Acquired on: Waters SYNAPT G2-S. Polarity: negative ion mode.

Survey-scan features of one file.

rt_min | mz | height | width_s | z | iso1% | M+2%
12.23 | 323.007 | 1.9e2 | 52 | - | - | -
12.23 | 441.042 | 1.5e2 | 32 | - | - | -
12.23 | 393.052 | 1.3e2 | 23 | - | - | -
12.28 | 280.863 | 2.5e2 | 29 | - | - | -
12.28 | 353.033 | 2.5e2 | 213 | - | - | -
12.28 | 290.038 | 1.7e2 | 38 | - | - | -
12.28 | 262.981 | 1.5e2 | 34 | - | - | -
12.28 | 725.248 | 1.5e2 | 58 | - | - | -
12.28 | 485.173 | 1.4e2 | 26 | - | - | -
12.33 | 805.116 | 4.1e2 | 206 | - | - | -
12.33 | 395.245 | 2.2e2 | 58 | - | - | -
12.33 | 118.923 | 2.1e2 | 72 | - | - | -
12.33 | 153.959 | 1.9e2 | 32 | - | - | -
12.33 | 323.050 | 1.6e2 | 32 | - | - | -
12.33 | 197.010 | 1.5e2 | 15 | - | - | -
12.38 | 100.889 | 2.6e2 | 76 | - | - | -
12.38 | 381.060 | 2.0e2 | 29 | - | - | -
12.38 | 156.838 | 1.9e2 | 67 | - | - | -
12.38 | 295.077 | 1.9e2 | 46 | - | - | -
12.38 | 143.936 | 1.9e2 | 55 | - | - | -
12.38 | 244.995 | 1.8e2 | 81 | - | - | -
12.38 | 228.078 | 1.6e2 | 50 | - | - | -
12.38 | 222.947 | 1.5e2 | 15 | - | - | -
12.38 | 156.924 | 1.4e2 | 46 | - | - | -
12.43 | 348.826 | 3.2e2 | 232 | - | - | -
12.43 | 287.119 | 2.4e2 | 32 | - | - | -
12.43 | 237.987 | 1.9e2 | 35 | - | - | -
12.43 | 323.034 | 1.8e2 | 35 | - | - | -
12.43 | 369.041 | 1.8e2 | 64 | - | - | -
12.43 | 460.994 | 1.7e2 | 18 | - | - | -
12.43 | 599.162 | 1.5e2 | 29 | - | - | -
12.43 | 653.345 | 1.2e2 | 26 | - | - | -
12.49 | 843.353 | 3.7e2 | 14 | - | - | -
12.49 | 322.098 | 2.8e2 | 61 | - | - | -
12.49 | 463.142 | 2.4e2 | 121 | - | - | -
12.49 | 571.140 | 1.7e2 | 47 | - | - | -
12.54 | 195.990 | 2.1e2 | 183 | - | - | -
12.54 | 357.026 | 1.7e2 | 64 | - | - | -
12.54 | 295.029 | 1.6e2 | 20 | - | - | -
12.54 | 327.147 | 1.5e2 | 38 | - | - | -
12.54 | 293.105 | 1.4e2 | 44 | - | - | -
12.61 | 554.060 | 3.0e2 | 133 | - | - | -
12.61 | 626.321 | 2.2e2 | 55 | - | - | -
12.61 | 133.998 | 2.1e2 | 38 | - | - | -
12.61 | 963.304 | 2.0e2 | 171 | - | - | -
12.61 | 171.921 | 2.0e2 | 232 | - | - | -
12.61 | 305.966 | 1.7e2 | 17 | - | - | -
12.61 | 353.102 | 1.2e2 | 32 | - | - | -
12.66 | 817.346 | 3.9e2 | 14 | - | - | -
12.66 | 295.069 | 2.1e2 | 53 | - | - | -
12.66 | 503.137 | 2.0e2 | 32 | - | - | -
12.66 | 153.917 | 1.9e2 | 44 | - | - | -
12.66 | 499.182 | 1.8e2 | 58 | - | - | -
12.66 | 253.949 | 1.5e2 | 38 | - | - | -
12.66 | 379.039 | 1.5e2 | 40 | - | - | -
12.72 | 471.160 | 1.7e2 | 38 | - | - | -
12.72 | 287.045 | 1.7e2 | 63 | - | - | -
12.72 | 310.036 | 1.6e2 | 49 | - | - | -
12.72 | 333.087 | 1.5e2 | 29 | - | - | -
12.72 | 229.061 | 1.4e2 | 73 | - | - | -
12.72 | 626.905 | 1.3e2 | 47 | - | - | -
12.77 | 240.959 | 3.1e2 | 340 | - | - | -
12.77 | 612.335 | 2.8e2 | 12 | - | - | -
12.77 | 252.985 | 1.9e2 | 38 | - | - | -
12.77 | 327.141 | 1.9e2 | 44 | - | - | -
12.77 | 251.073 | 1.7e2 | 26 | - | - | -
12.77 | 167.043 | 1.4e2 | 26 | - | - | -
12.82 | 602.311 | 2.9e2 | 12 | - | - | -
12.82 | 274.989 | 2.8e2 | 29 | - | - | -
12.82 | 357.035 | 2.6e2 | 34 | - | - | -
12.82 | 238.978 | 2.0e2 | 73 | - | - | -
12.82 | 792.212 | 2.0e2 | 15 | - | - | -
12.82 | 327.007 | 1.7e2 | 119 | - | - | -
12.82 | 222.926 | 1.7e2 | 29 | - | - | -
12.87 | 226.718 | 4.2e2 | 119 | - | - | -
12.87 | 119.932 | 3.0e2 | 253 | - | - | -
12.87 | 639.221 | 2.3e2 | 32 | - | - | -
12.87 | 156.838 | 2.0e2 | 50 | - | - | -
12.87 | 236.993 | 1.8e2 | 96 | - | - | -
12.87 | 184.944 | 1.4e2 | 32 | - | - | -
12.92 | 741.225 | 3.7e2 | 222 | - | - | -
12.92 | 146.932 | 1.9e2 | 43 | - | - | -
12.97 | 510.126 | 1.6e2 | 32 | - | - | -
12.97 | 205.934 | 1.3e2 | 18 | - | - | -
13.02 | 160.954 | 1.9e2 | 44 | - | - | -
13.10 | 515.146 | 3.1e2 | 23 | - | - | -
13.10 | 267.046 | 2.9e2 | 26 | - | - | -
13.10 | 68.971 | 1.8e2 | 55 | - | - | -
13.10 | 285.029 | 1.6e2 | 20 | - | - | -
13.10 | 381.019 | 1.4e2 | 20 | - | - | -
13.10 | 440.028 | 1.4e2 | 32 | - | - | -
13.10 | 255.104 | 1.3e2 | 26 | - | - | -
13.15 | 843.351 | 4.2e2 | 17 | 1 | 53 | -
13.15 | 1031.206 | 2.0e2 | 29 | - | - | -
13.15 | 379.077 | 1.5e2 | 17 | - | - | -
13.15 | 279.027 | 1.2e2 | 29 | - | - | -
13.20 | 354.018 | 1.9e2 | 76 | - | - | -
13.20 | 312.988 | 1.8e2 | 17 | - | - | -
13.25 | 248.944 | 1.7e2 | 32 | - | - | -
13.30 | 410.013 | 2.2e2 | 163 | - | - | -
13.30 | 331.000 | 2.2e2 | 18 | - | - | -
13.30 | 323.005 | 1.7e2 | 18 | - | - | -
13.30 | 354.075 | 1.7e2 | 35 | - | - | -
13.30 | 1017.293 | 1.6e2 | 26 | - | - | -
13.30 | 611.340 | 1.4e2 | 38 | - | - | -
13.35 | 100.889 | 3.0e2 | 64 | - | - | -
13.35 | 167.968 | 2.5e2 | 61 | - | - | -
13.35 | 113.885 | 1.7e2 | 105 | - | - | -
13.35 | 275.067 | 1.7e2 | 18 | - | - | -
13.35 | 290.035 | 1.6e2 | 44 | - | - | -
13.40 | 425.103 | 3.4e2 | 38 | - | - | -
13.40 | 315.080 | 2.0e2 | 44 | - | - | -
13.45 | 335.067 | 4.0e2 | 376 | - | - | -
13.45 | 267.060 | 3.4e2 | 53 | - | - | -
13.45 | 287.118 | 3.2e2 | 64 | - | - | -
13.45 | 339.054 | 3.2e2 | 47 | - | - | -
13.45 | 391.110 | 3.1e2 | 105 | - | - | -
13.45 | 337.062 | 2.7e2 | 72 | - | - | -
13.45 | 310.035 | 2.3e2 | 37 | - | - | -
13.50 | 327.137 | 4.2e2 | 41 | - | - | -
13.50 | 164.970 | 3.8e2 | 23 | - | - | -
13.50 | 258.941 | 3.0e2 | 61 | - | - | -
13.50 | 251.073 | 2.4e2 | 23 | - | - | -
13.50 | 159.835 | 2.4e2 | 289 | - | - | -
13.58 | 395.101 | 4.1e2 | 38 | - | - | -
13.58 | 441.042 | 3.4e2 | 35 | - | - | -
13.58 | 355.192 | 3.3e2 | 35 | - | - | -
13.58 | 449.132 | 3.2e2 | 58 | - | - | -
13.58 | 569.095 | 3.2e2 | 23 | - | - | -
13.58 | 336.106 | 3.1e2 | 23 | - | - | -
13.58 | 209.019 | 2.9e2 | 41 | - | - | -
13.58 | 274.989 | 2.8e2 | 32 | - | - | -
13.58 | 435.120 | 2.5e2 | 23 | - | - | -
13.58 | 164.961 | 2.4e2 | 152 | - | - | -
13.58 | 459.160 | 2.3e2 | 26 | - | - | -
13.58 | 269.077 | 2.2e2 | 29 | - | - | -
13.63 | 487.125 | 4.2e2 | 334 | - | - | -
13.63 | 182.944 | 4.2e2 | 184 | - | - | -
13.63 | 315.139 | 3.9e2 | 356 | - | - | -
13.63 | 363.088 | 3.8e2 | 166 | - | - | -
13.63 | 777.249 | 3.7e2 | 46 | - | - | -
13.63 | 295.073 | 3.6e2 | 58 | - | - | -
13.63 | 942.301 | 3.6e2 | 148 | - | - | -
13.63 | 175.896 | 3.4e2 | 296 | - | - | -
13.63 | 616.128 | 3.3e2 | 41 | - | - | -
13.63 | 569.129 | 3.3e2 | 29 | - | - | -
13.63 | 351.058 | 3.2e2 | 35 | - | - | -
13.63 | 171.040 | 3.2e2 | 70 | - | - | -
13.63 | 295.048 | 2.9e2 | 90 | - | - | -
13.63 | 248.942 | 2.9e2 | 165 | - | - | -
13.63 | 311.109 | 2.8e2 | 84 | - | - | -
13.63 | 441.093 | 2.7e2 | 221 | - | - | -
13.63 | 309.094 | 2.7e2 | 44 | - | - | -
13.63 | 571.139 | 2.5e2 | 38 | - | - | -
13.63 | 493.180 | 2.5e2 | 15 | - | - | -
13.63 | 178.884 | 2.5e2 | 244 | - | - | -
13.63 | 458.153 | 2.4e2 | 26 | - | - | -
13.63 | 224.047 | 2.4e2 | 23 | - | - | -
13.68 | 285.140 | 3.7e2 | 58 | - | - | -
13.68 | 371.109 | 3.7e2 | 43 | - | - | -
13.68 | 349.113 | 3.5e2 | 44 | - | - | -
13.68 | 817.213 | 3.4e2 | 55 | - | - | -
13.68 | 299.078 | 3.3e2 | 35 | - | - | -
13.68 | 603.244 | 3.0e2 | 47 | - | - | -
13.68 | 611.340 | 3.0e2 | 70 | - | - | -
13.68 | 283.050 | 3.0e2 | 35 | - | - | -
13.68 | 167.046 | 2.9e2 | 81 | - | - | -
13.68 | 405.120 | 2.8e2 | 26 | - | - | -
13.68 | 481.158 | 2.7e2 | 23 | - | - | -
13.68 | 313.064 | 2.7e2 | 44 | - | - | -
13.68 | 665.817 | 2.5e2 | 294 | - | - | -
13.68 | 627.183 | 2.5e2 | 35 | - | - | -
13.68 | 355.157 | 2.5e2 | 26 | - | - | -
13.68 | 144.870 | 2.5e2 | 171 | - | - | -
13.68 | 235.050 | 2.0e2 | 23 | - | - | -
13.73 | 411.198 | 4.1e2 | 43 | - | - | -
13.73 | 395.173 | 4.0e2 | 98 | - | - | -
13.73 | 599.161 | 3.8e2 | 49 | - | - | -
13.73 | 509.271 | 3.6e2 | 87 | - | - | -
13.73 | 669.216 | 3.6e2 | 73 | - | - | -
13.73 | 655.184 | 3.4e2 | 35 | - | - | -
13.73 | 612.171 | 3.3e2 | 61 | - | - | -
13.73 | 409.256 | 3.1e2 | 23 | - | - | -
13.73 | 365.066 | 3.1e2 | 226 | - | - | -
13.73 | 281.038 | 3.1e2 | 41 | - | - | -
13.73 | 286.963 | 3.1e2 | 96 | - | - | -
13.73 | 475.003 | 3.1e2 | 61 | - | - | -
13.73 | 327.046 | 3.1e2 | 18 | - | - | -
13.73 | 355.120 | 3.0e2 | 32 | - | - | -
13.73 | 726.122 | 3.0e2 | 58 | - | - | -
13.73 | 193.090 | 2.9e2 | 81 | - | - | -
13.73 | 460.990 | 2.9e2 | 73 | - | - | -
13.73 | 641.195 | 2.9e2 | 64 | - | - | -
13.73 | 341.146 | 2.8e2 | 35 | - | - | -
13.73 | 236.992 | 2.6e2 | 29 | - | - | -
13.73 | 186.046 | 2.4e2 | 23 | - | - | -
13.73 | 380.133 | 2.2e2 | 38 | - | - | -
13.78 | 382.038 | 4.2e2 | 209 | - | - | -
13.78 | 201.040 | 3.6e2 | 70 | - | - | -
13.78 | 263.036 | 3.6e2 | 58 | - | - | -
